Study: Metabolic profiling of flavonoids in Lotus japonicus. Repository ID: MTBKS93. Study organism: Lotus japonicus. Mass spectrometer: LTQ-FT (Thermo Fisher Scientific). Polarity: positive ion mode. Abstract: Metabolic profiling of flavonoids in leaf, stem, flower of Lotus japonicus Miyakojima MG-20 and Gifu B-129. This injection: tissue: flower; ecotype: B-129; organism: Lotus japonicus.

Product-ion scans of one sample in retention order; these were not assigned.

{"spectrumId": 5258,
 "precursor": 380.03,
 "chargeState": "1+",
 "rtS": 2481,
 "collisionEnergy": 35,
 "mz_array": [310.09,311.02,311.94,313.02],
 "intensity_array": [16,39,100,14]}

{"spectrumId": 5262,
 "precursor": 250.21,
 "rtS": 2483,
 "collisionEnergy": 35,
 "mz_array": [100.97,114.98,117.12,173.02,174.03,175.02,230.99],
 "intensity_array": [6,30,13,100,12,8,6]}

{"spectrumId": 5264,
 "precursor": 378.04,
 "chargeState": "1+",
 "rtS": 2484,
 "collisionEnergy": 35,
 "mz_array": [307.95,309.09,309.93,310.91],
 "intensity_array": [5,22,100,14]}

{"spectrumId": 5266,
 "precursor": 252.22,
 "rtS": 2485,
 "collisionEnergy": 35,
 "mz_array": [172.97,174.00,175.01,207.05,208.04,244.19],
 "intensity_array": [5,5,12,100,5,7]}

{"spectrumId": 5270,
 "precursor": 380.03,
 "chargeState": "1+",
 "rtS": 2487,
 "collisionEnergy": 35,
 "mz_array": [309.92,310.92,311.95,313.09],
 "intensity_array": [19,42,100,13]}

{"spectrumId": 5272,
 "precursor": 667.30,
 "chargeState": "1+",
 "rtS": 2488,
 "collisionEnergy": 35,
 "mz_array": [452.25,478.15,495.99,508.25,509.55,510.18,511.19,617.26,635.18,636.21],
 "intensity_array": [15,12,10,7,10,58,22,11,100,36]}

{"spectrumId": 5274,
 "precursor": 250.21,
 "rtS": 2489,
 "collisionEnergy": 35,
 "mz_array": [101.07,114.98,117.03,172.95,173.99,174.94,231.00],
 "intensity_array": [6,31,12,100,11,8,6]}

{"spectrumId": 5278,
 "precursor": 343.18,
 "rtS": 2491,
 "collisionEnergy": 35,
 "mz_array": [181.12,273.97,275.04,275.96,295.94,298.06,313.77,324.15,325.07,327.19],
 "intensity_array": [32,29,5,13,5,7,8,6,9,100]}

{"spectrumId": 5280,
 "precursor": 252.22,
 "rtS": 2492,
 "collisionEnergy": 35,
 "mz_array": [173.05,174.30,175.09,195.18,207.08,208.09,244.16],
 "intensity_array": [4,5,10,5,100,5,5]}

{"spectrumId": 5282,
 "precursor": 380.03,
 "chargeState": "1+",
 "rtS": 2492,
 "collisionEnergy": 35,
 "mz_array": [309.99,311.12,311.98,312.98],
 "intensity_array": [19,58,100,12]}

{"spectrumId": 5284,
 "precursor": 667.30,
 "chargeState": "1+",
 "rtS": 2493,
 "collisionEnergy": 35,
 "mz_array": [452.20,478.19,496.01,510.15,511.18,617.16,618.10,631.22,635.19,636.21],
 "intensity_array": [17,11,9,80,21,10,5,6,100,33]}

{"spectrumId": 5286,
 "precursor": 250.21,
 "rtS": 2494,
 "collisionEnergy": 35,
 "mz_array": [100.98,114.97,117.04,173.04,174.04,174.97,231.06],
 "intensity_array": [5,28,11,100,9,8,6]}

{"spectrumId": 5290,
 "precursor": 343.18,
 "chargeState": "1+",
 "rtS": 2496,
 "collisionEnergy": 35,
 "mz_array": [181.18,274.00,275.19,276.03,324.11,325.09,327.16],
 "intensity_array": [49,22,5,9,4,8,100]}

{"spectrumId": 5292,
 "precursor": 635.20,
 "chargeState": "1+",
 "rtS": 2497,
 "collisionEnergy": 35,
 "mz_array": [471.15,472.25,473.24,474.36,552.28,557.11,601.23,602.20,616.27,617.24],
 "intensity_array": [100,27,42,19,22,20,42,19,20,31]}

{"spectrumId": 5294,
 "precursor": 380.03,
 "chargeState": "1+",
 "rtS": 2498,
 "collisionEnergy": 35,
 "mz_array": [309.92,310.97,311.93,312.89],
 "intensity_array": [28,39,100,13]}

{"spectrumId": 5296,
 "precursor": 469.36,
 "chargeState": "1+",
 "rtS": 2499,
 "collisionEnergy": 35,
 "mz_array": [235.27,306.14,309.22,324.87,337.21,425.19,450.05,451.03,452.01,459.78],
 "intensity_array": [31,100,37,29,25,28,31,49,28,24]}

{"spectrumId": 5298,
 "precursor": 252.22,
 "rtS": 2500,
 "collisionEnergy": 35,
 "mz_array": [173.10,175.04,207.05,208.21],
 "intensity_array": [6,10,100,8]}

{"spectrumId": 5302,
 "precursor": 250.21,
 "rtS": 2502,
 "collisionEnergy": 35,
 "mz_array": [101.04,114.95,117.13,173.02,173.97,174.90,230.85],
 "intensity_array": [6,30,14,100,11,6,6]}

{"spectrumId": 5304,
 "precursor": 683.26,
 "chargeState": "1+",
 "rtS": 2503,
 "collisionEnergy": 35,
 "mz_array": [321.11,338.82,485.00,507.25,645.29,647.24,649.31,663.07,664.08,665.08],
 "intensity_array": [19,18,19,36,21,24,22,100,70,70]}

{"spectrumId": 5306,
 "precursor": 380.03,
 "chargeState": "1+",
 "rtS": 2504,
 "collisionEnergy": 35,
 "mz_array": [310.00,310.97,311.96,312.91],
 "intensity_array": [20,43,100,13]}

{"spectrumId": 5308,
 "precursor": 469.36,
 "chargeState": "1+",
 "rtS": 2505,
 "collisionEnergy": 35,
 "mz_array": [235.27,306.15,307.25,309.17,325.19,339.22,427.16,450.17,451.32,453.18],
 "intensity_array": [61,100,26,38,34,24,22,28,29,27]}

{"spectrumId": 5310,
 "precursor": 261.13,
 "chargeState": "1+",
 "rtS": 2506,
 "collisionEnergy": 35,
 "mz_array": [98.02,99.07,126.13,140.12,162.12,215.06,242.11,243.18,244.17,261.17],
 "intensity_array": [100,7,7,10,7,5,32,13,9,36]}

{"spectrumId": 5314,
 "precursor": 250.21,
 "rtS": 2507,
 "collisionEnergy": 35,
 "mz_array": [101.05,114.97,117.07,172.96,174.02,175.02,231.01],
 "intensity_array": [5,33,13,100,15,8,7]}

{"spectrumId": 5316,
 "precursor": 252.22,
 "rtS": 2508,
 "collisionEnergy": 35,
 "mz_array": [174.07,175.08,207.10,208.04],
 "intensity_array": [5,10,100,7]}

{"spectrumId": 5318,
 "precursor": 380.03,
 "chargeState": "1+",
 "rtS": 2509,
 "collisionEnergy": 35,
 "mz_array": [309.97,310.94,311.97,312.96],
 "intensity_array": [12,40,100,13]}

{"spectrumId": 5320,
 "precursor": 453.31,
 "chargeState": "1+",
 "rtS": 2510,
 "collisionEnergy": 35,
 "mz_array": [184.14,273.17,291.02,436.16],
 "intensity_array": [7,22,100,5]}

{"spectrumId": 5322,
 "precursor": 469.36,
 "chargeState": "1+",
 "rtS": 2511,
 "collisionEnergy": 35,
 "mz_array": [235.18,306.15,309.05,325.07,339.00,387.87,450.25,451.12,451.99,458.91],
 "intensity_array": [43,25,17,100,18,20,16,26,16,19]}

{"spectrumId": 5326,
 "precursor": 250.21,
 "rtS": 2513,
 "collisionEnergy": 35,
 "mz_array": [114.99,117.04,172.97,174.04,174.99,230.95],
 "intensity_array": [32,13,100,10,8,5]}

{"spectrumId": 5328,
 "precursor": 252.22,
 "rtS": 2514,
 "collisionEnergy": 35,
 "mz_array": [173.14,175.04,207.05],
 "intensity_array": [4,9,100]}

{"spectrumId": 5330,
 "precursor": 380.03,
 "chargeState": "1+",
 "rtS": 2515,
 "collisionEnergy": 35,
 "mz_array": [310.00,310.98,311.98,313.08],
 "intensity_array": [17,39,100,10]}

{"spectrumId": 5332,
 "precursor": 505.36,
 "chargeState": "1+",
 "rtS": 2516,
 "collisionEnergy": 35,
 "mz_array": [271.36,314.23,342.20,344.18,424.06,459.15,463.15,486.04,486.76,487.52],
 "intensity_array": [100,10,13,14,10,16,11,19,12,21]}

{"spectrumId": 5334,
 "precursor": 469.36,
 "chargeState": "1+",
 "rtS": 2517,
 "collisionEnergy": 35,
 "mz_array": [235.27,306.14,309.07,324.96,423.01,424.09,450.31,451.09,452.00,459.02],
 "intensity_array": [36,13,15,100,23,11,11,20,16,13]}

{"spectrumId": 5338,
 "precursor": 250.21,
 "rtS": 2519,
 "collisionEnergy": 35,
 "mz_array": [101.11,114.99,117.04,172.97,174.02,175.00,230.94],
 "intensity_array": [6,34,12,100,12,7,6]}

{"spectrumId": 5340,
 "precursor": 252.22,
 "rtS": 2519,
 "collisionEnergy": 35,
 "mz_array": [173.00,175.11,195.19,207.08,208.10,235.07],
 "intensity_array": [5,9,5,100,7,5]}

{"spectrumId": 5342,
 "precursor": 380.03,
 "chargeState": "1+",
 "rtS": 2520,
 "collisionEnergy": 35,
 "mz_array": [310.00,310.99,311.98,312.96],
 "intensity_array": [20,45,100,12]}

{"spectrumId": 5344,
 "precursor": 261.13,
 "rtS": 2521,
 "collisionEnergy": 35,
 "mz_array": [98.02,126.07,140.13,204.13,215.04,218.96,242.08,243.12,244.15,261.14],
 "intensity_array": [100,10,7,9,6,7,31,6,13,38]}

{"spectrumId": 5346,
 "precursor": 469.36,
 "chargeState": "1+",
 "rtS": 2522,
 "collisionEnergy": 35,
 "mz_array": [235.21,305.08,305.99,325.05,395.23,423.13,450.00,451.09,452.06,459.07],
 "intensity_array": [77,30,34,100,31,57,72,57,43,38]}

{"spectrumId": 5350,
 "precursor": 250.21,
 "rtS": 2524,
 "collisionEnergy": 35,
 "mz_array": [100.98,114.95,117.07,173.00,174.02,175.02],
 "intensity_array": [4,32,12,100,14,5]}

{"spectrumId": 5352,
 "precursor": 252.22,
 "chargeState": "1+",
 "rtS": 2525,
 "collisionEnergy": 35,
 "mz_array": [174.08,175.05,195.15,207.05,208.13],
 "intensity_array": [5,10,5,100,6]}

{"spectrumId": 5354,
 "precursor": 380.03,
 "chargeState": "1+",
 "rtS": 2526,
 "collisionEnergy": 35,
 "mz_array": [309.96,310.97,311.90,313.01],
 "intensity_array": [13,38,100,12]}

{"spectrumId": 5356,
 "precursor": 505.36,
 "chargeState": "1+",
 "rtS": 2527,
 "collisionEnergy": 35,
 "mz_array": [271.22,289.04,342.15,423.31,458.98,463.40,482.18,486.09,486.99,488.14],
 "intensity_array": [98,48,90,50,80,98,35,100,75,49]}

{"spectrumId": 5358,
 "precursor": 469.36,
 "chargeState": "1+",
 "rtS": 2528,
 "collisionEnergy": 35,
 "mz_array": [235.13,309.14,325.01,423.07,424.06,425.25,427.27,450.53,451.33,453.22],
 "intensity_array": [100,35,73,51,32,30,34,56,75,37]}

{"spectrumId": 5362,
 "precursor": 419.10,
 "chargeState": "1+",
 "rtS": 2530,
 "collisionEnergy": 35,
 "mz_array": [287.14,288.19],
 "intensity_array": [100,7]}

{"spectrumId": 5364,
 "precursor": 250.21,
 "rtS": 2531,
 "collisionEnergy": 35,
 "mz_array": [101.10,114.98,116.99,172.98,174.03,174.98,230.98],
 "intensity_array": [6,30,13,100,11,7,5]}

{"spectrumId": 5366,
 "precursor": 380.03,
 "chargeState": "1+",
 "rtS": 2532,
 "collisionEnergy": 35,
 "mz_array": [309.99,311.03,311.97,312.99],
 "intensity_array": [17,42,100,11]}

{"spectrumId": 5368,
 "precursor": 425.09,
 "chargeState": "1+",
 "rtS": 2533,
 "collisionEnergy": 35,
 "mz_array": [230.92,237.05,248.93,381.10,385.07,388.32,388.97,405.13,406.85,408.02],
 "intensity_array": [22,14,23,18,15,20,20,19,100,17]}

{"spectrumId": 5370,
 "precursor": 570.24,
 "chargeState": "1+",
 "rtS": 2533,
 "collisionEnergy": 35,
 "mz_array": [230.90,248.85,388.87,406.30,406.91,407.97,424.72,425.84,541.34,541.97],
 "intensity_array": [29,36,49,12,85,11,100,12,27,21]}

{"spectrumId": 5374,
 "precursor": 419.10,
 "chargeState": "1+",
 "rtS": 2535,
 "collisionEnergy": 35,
 "mz_array": [287.06,288.10],
 "intensity_array": [100,7]}

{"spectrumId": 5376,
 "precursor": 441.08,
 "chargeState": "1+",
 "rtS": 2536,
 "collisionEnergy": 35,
 "mz_array": [155.13,309.05,310.12],
 "intensity_array": [6,100,14]}

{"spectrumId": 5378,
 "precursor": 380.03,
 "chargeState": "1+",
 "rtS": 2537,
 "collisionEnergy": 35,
 "mz_array": [309.96,311.00,311.97,313.00],
 "intensity_array": [14,41,100,11]}

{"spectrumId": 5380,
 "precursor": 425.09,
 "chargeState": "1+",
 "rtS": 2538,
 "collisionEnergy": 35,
 "mz_array": [231.07,248.76,256.18,302.87,312.12,341.16,357.41,388.93,406.36,407.00],
 "intensity_array": [25,23,28,17,14,19,14,66,39,100]}

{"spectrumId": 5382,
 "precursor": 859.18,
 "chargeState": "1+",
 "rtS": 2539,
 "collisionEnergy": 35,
 "mz_array": [441.09,442.07],
 "intensity_array": [100,4]}

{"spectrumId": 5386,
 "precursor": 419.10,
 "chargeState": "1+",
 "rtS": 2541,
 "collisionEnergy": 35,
 "mz_array": [287.10,288.10],
 "intensity_array": [100,7]}

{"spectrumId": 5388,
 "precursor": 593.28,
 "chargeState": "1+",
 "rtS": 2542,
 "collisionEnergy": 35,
 "mz_array": [269.20,297.11,311.20,377.23,395.24,413.15,431.00,505.99,548.27,575.07],
 "intensity_array": [60,5,7,7,17,100,30,7,5,55]}

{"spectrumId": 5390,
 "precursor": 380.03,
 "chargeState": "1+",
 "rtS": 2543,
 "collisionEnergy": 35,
 "mz_array": [310.03,311.00,311.98,313.03],
 "intensity_array": [17,40,100,14]}

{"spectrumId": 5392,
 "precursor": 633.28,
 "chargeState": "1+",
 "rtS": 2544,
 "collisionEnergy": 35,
 "mz_array": [365.14,421.28,471.28,472.30,473.39],
 "intensity_array": [6,4,100,20,4]}

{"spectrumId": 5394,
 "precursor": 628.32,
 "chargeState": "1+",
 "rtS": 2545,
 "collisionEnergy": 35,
 "mz_array": [269.14,413.20,431.03,448.80,463.12,575.17,592.36,592.96],
 "intensity_array": [27,22,68,5,5,59,20,100]}

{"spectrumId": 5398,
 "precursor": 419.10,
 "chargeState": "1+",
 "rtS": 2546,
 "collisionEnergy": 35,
 "mz_array": [287.09,288.12],
 "intensity_array": [100,7]}

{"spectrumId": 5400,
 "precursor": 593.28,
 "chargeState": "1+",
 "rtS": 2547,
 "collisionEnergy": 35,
 "mz_array": [195.23,269.22,345.13,377.23,395.26,413.10,430.90,548.99,574.57,575.19],
 "intensity_array": [5,68,8,9,21,100,35,14,13,56]}

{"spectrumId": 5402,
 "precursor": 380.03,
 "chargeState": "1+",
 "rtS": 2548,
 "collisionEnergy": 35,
 "mz_array": [310.02,311.04,311.97,312.98],
 "intensity_array": [15,45,100,12]}

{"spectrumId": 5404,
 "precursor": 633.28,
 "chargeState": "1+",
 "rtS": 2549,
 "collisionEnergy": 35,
 "mz_array": [365.12,421.21,471.23,472.24,473.33],
 "intensity_array": [4,5,100,25,5]}

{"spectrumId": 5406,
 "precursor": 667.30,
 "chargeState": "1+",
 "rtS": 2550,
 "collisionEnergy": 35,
 "mz_array": [452.20,453.31,496.05,510.17,617.19,635.22,636.22],
 "intensity_array": [12,5,7,12,9,100,36]}

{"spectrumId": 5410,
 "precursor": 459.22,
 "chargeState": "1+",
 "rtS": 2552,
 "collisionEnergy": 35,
 "mz_array": [135.14,175.20,193.03,211.10,423.00,441.05],
 "intensity_array": [12,21,31,100,19,13]}

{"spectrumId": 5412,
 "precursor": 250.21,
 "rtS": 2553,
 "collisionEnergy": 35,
 "mz_array": [100.99,114.93,117.05,173.02,174.03,175.00,230.94],
 "intensity_array": [5,38,12,100,10,7,7]}

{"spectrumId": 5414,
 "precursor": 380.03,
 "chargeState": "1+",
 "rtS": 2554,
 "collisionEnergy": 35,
 "mz_array": [309.92,310.93,311.91,312.91],
 "intensity_array": [26,42,100,12]}

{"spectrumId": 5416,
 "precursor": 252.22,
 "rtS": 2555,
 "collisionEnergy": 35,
 "mz_array": [173.17,174.10,175.11,207.07,208.14],
 "intensity_array": [6,4,11,100,5]}

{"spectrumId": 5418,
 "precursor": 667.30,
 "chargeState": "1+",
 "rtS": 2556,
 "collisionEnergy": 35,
 "mz_array": [452.26,496.01,510.10,617.26,635.20,636.34],
 "intensity_array": [12,6,10,9,100,31]}

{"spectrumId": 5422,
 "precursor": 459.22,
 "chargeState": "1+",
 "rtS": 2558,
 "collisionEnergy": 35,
 "mz_array": [135.10,175.17,193.07,211.06,423.05,440.97],
 "intensity_array": [9,19,30,100,14,11]}

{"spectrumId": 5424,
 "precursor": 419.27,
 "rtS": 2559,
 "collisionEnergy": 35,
 "mz_array": [143.11,203.20,221.15,239.03,257.05,287.05,288.12,383.16,400.76],
 "intensity_array": [12,7,20,62,8,100,6,12,46]}

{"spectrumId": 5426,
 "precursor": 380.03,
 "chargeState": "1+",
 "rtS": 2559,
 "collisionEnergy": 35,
 "mz_array": [310.10,310.98,311.96,312.95],
 "intensity_array": [17,35,100,10]}

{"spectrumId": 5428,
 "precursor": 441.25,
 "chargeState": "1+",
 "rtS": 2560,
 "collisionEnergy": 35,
 "mz_array": [203.05,204.12,261.26,262.23,279.23,423.24,431.15],
 "intensity_array": [100,6,72,9,41,8,4]}

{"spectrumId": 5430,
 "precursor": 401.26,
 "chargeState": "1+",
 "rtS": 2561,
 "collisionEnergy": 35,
 "mz_array": [229.26,287.30,307.17,318.30,319.22,350.24,383.19,384.14,385.18,386.48],
 "intensity_array": [11,23,100,12,27,13,16,21,10,18]}

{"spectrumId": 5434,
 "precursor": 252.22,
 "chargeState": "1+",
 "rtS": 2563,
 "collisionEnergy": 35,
 "mz_array": [175.00,207.08,208.10],
 "intensity_array": [6,100,10]}

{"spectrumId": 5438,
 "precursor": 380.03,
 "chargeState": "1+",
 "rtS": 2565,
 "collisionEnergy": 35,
 "mz_array": [309.97,310.94,311.91,312.93],
 "intensity_array": [24,44,100,11]}

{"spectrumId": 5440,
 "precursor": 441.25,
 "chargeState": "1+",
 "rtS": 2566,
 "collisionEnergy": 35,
 "mz_array": [203.03,204.22,261.17,262.24,279.35,280.24,423.46],
 "intensity_array": [100,9,75,14,47,10,7]}

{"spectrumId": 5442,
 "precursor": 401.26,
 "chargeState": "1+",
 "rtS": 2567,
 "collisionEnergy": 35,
 "mz_array": [287.09,307.17,308.13,311.62,319.23,366.36,382.12,383.00,384.21,386.34],
 "intensity_array": [34,100,13,11,11,10,11,17,34,12]}

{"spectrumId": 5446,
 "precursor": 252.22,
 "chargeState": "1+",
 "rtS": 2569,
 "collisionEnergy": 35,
 "mz_array": [207.09,208.10],
 "intensity_array": [100,11]}

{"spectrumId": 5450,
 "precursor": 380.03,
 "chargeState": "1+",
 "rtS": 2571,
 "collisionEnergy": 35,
 "mz_array": [310.01,311.08,311.98,312.98],
 "intensity_array": [18,56,100,12]}

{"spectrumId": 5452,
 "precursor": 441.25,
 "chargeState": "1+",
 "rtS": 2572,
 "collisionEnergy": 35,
 "mz_array": [203.08,204.25,261.29,262.15,279.34,280.25,358.70,370.43,423.26,431.25],
 "intensity_array": [88,5,100,11,53,5,5,5,14,8]}

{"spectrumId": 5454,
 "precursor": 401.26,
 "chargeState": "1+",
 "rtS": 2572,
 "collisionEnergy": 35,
 "mz_array": [286.93,307.07,308.20,316.34,318.35,350.65,357.09,383.21,384.18,391.38],
 "intensity_array": [22,100,21,10,9,14,9,16,11,9]}

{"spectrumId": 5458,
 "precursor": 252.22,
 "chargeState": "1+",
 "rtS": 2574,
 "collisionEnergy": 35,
 "mz_array": [175.19,195.02,207.07,208.18],
 "intensity_array": [4,4,100,9]}

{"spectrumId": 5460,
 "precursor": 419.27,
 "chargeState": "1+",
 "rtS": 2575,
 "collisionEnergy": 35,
 "mz_array": [143.11,203.18,221.20,239.06,256.82,287.17,288.17,383.11,400.27,400.90],
 "intensity_array": [23,12,35,100,20,95,7,19,13,70]}

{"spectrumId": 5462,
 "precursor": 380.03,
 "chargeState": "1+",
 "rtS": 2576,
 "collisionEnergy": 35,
 "mz_array": [309.95,310.94,311.92,312.97],
 "intensity_array": [17,43,100,13]}

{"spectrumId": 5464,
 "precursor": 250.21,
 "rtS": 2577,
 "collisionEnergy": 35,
 "mz_array": [100.98,114.96,116.98,173.05,174.11,175.01,230.90],
 "intensity_array": [5,31,12,100,7,8,5]}

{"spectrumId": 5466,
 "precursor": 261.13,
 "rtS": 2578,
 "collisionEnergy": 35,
 "mz_array": [98.01,98.98,126.05,139.98,144.20,217.15,242.13,243.10,244.17,261.15],
 "intensity_array": [100,9,6,11,6,8,28,9,10,37]}

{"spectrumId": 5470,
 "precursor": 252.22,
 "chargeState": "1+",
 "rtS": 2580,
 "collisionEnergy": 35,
 "mz_array": [175.07,207.04,208.16],
 "intensity_array": [5,100,8]}

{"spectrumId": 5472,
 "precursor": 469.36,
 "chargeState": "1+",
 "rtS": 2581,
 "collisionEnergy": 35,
 "mz_array": [235.26,306.20,325.07,409.26,425.14,433.31,450.13,451.16,452.37,460.08],
 "intensity_array": [53,37,81,29,28,23,58,100,54,27]}

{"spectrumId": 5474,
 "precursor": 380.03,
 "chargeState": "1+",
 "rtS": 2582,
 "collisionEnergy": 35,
 "mz_array": [309.96,310.93,311.92,313.02],
 "intensity_array": [19,46,100,14]}

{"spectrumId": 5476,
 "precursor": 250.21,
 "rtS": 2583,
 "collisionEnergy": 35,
 "mz_array": [100.98,114.95,117.06,173.03,174.08,175.00,230.99],
 "intensity_array": [6,31,13,100,11,9,6]}

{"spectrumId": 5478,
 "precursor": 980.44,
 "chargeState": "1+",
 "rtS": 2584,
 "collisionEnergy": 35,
 "mz_array": [653.24,671.28,672.32,764.32,782.29,800.25,801.27,818.23,819.32,962.17],
 "intensity_array": [31,56,20,19,45,78,25,100,36,50]}

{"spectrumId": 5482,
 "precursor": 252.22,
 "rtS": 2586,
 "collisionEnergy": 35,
 "mz_array": [175.02,195.22,207.10,208.16],
 "intensity_array": [4,4,100,8]}

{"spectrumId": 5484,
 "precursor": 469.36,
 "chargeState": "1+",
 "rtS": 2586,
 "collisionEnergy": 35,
 "mz_array": [235.18,306.20,325.02,387.56,427.13,433.28,450.37,451.19,452.13,453.45],
 "intensity_array": [71,31,100,20,22,20,49,69,35,20]}

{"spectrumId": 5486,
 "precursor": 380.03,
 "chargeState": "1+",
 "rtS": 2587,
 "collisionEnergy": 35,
 "mz_array": [309.94,310.95,311.93,312.93],
 "intensity_array": [29,41,100,14]}

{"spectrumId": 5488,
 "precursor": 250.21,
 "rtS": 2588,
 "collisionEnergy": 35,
 "mz_array": [101.01,114.97,117.02,172.99,174.08,175.01,230.85],
 "intensity_array": [6,32,11,100,11,10,4]}

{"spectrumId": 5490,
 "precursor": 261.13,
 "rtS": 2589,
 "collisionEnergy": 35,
 "mz_array": [98.03,126.19,140.16,144.19,238.27,240.25,242.00,243.17,244.10,261.24],
 "intensity_array": [100,6,6,6,5,11,32,12,14,32]}

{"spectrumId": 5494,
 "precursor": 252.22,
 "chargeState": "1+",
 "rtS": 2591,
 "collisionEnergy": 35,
 "mz_array": [175.10,207.10,208.07],
 "intensity_array": [7,100,10]}

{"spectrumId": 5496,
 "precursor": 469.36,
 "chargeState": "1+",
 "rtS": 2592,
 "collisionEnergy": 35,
 "mz_array": [235.33,306.17,309.11,324.97,339.00,450.16,451.15,452.20,453.13,459.74],
 "intensity_array": [46,19,19,55,100,20,45,27,21,19]}

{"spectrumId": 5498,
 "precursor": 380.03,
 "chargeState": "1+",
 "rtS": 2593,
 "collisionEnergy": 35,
 "mz_array": [309.95,310.95,311.96,312.93],
 "intensity_array": [16,45,100,12]}

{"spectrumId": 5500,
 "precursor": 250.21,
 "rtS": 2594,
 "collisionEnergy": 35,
 "mz_array": [101.00,114.98,117.01,173.03,174.06,175.00,230.92],
 "intensity_array": [5,33,13,100,11,6,6]}

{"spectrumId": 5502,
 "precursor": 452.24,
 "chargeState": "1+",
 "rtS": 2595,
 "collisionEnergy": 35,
 "mz_array": [184.11,185.13,434.24,435.26],
 "intensity_array": [100,6,44,8]}

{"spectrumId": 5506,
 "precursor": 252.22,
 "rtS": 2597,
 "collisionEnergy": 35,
 "mz_array": [175.07,195.11,207.08,208.14],
 "intensity_array": [9,4,100,7]}

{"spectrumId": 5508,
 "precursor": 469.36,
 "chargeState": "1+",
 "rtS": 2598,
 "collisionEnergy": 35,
 "mz_array": [235.29,306.23,325.10,339.10,423.03,424.72,450.09,451.16,452.22,458.84],
 "intensity_array": [44,24,44,100,20,19,27,46,24,19]}

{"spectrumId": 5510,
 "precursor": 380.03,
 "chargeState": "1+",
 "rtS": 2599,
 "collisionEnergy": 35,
 "mz_array": [309.94,311.01,311.97,313.03],
 "intensity_array": [16,44,100,12]}

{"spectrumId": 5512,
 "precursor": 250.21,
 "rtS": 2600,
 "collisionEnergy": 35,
 "mz_array": [100.98,115.01,117.07,172.99,174.03,174.97,231.12],
 "intensity_array": [6,32,12,100,10,5,5]}

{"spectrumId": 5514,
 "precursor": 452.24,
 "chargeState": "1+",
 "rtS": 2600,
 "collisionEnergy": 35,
 "mz_array": [184.11,185.08,434.29,435.32],
 "intensity_array": [100,6,45,8]}

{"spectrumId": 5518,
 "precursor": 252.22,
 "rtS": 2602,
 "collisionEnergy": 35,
 "mz_array": [173.13,175.20,195.15,207.07,208.07],
 "intensity_array": [5,5,5,100,8]}

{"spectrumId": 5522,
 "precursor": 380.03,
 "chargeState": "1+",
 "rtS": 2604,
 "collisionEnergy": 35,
 "mz_array": [309.93,310.91,311.90,312.92],
 "intensity_array": [16,47,100,14]}

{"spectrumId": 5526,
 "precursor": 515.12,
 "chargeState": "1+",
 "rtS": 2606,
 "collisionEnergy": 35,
 "mz_array": [184.95,351.30,353.05,354.13,425.17,495.27,497.14,500.20,501.13],
 "intensity_array": [4,6,100,16,8,11,7,26,9]}

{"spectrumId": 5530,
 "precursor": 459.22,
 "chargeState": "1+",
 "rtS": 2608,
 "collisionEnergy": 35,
 "mz_array": [135.14,175.15,193.08,211.12,397.00,423.08,440.78],
 "intensity_array": [7,14,13,100,7,28,10]}

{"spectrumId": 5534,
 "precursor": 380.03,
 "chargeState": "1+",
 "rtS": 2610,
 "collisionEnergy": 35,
 "mz_array": [310.04,311.10,311.99,312.99],
 "intensity_array": [15,53,100,11]}

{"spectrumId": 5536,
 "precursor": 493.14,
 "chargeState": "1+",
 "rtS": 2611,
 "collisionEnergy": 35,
 "mz_array": [257.15,329.09,330.07,331.27,397.07,417.80,457.18,477.45,478.09,482.35],
 "intensity_array": [65,30,27,100,26,48,32,54,73,32]}

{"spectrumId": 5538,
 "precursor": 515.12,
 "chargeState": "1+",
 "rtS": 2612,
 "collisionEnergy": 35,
 "mz_array": [352.99,353.98,425.04,496.47,500.09,500.90],
 "intensity_array": [100,16,8,5,20,4]}

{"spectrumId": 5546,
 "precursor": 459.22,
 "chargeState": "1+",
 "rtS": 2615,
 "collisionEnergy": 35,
 "mz_array": [135.23,175.24,193.10,211.09,370.18,397.09,423.06,440.97,451.17],
 "intensity_array": [7,13,11,100,7,9,28,10,7]}

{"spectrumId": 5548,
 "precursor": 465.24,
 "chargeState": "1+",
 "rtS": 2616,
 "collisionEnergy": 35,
 "mz_array": [203.27,221.13,285.27,301.11,302.16,303.16,304.12,447.10],
 "intensity_array": [4,5,7,5,10,100,9,32]}

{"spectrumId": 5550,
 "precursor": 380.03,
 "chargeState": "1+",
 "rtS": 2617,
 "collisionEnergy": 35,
 "mz_array": [310.01,311.02,311.99,313.06,359.19],
 "intensity_array": [20,43,100,13,4]}

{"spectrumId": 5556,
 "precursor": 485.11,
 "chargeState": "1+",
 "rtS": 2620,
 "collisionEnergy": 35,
 "mz_array": [184.99,285.17,301.18,321.10,322.40,323.02,324.03,395.19,443.06,444.02],
 "intensity_array": [6,6,6,7,8,100,11,11,14,14]}

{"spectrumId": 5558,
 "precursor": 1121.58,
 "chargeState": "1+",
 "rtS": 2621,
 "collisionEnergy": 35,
 "mz_array": [994.56,1065.60,1105.63],
 "intensity_array": [8,100,24]}

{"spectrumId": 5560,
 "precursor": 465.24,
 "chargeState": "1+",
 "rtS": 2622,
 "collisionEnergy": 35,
 "mz_array": [285.14,301.21,302.16,303.14,304.13,446.55,447.16,449.91],
 "intensity_array": [4,4,9,100,13,5,22,5]}
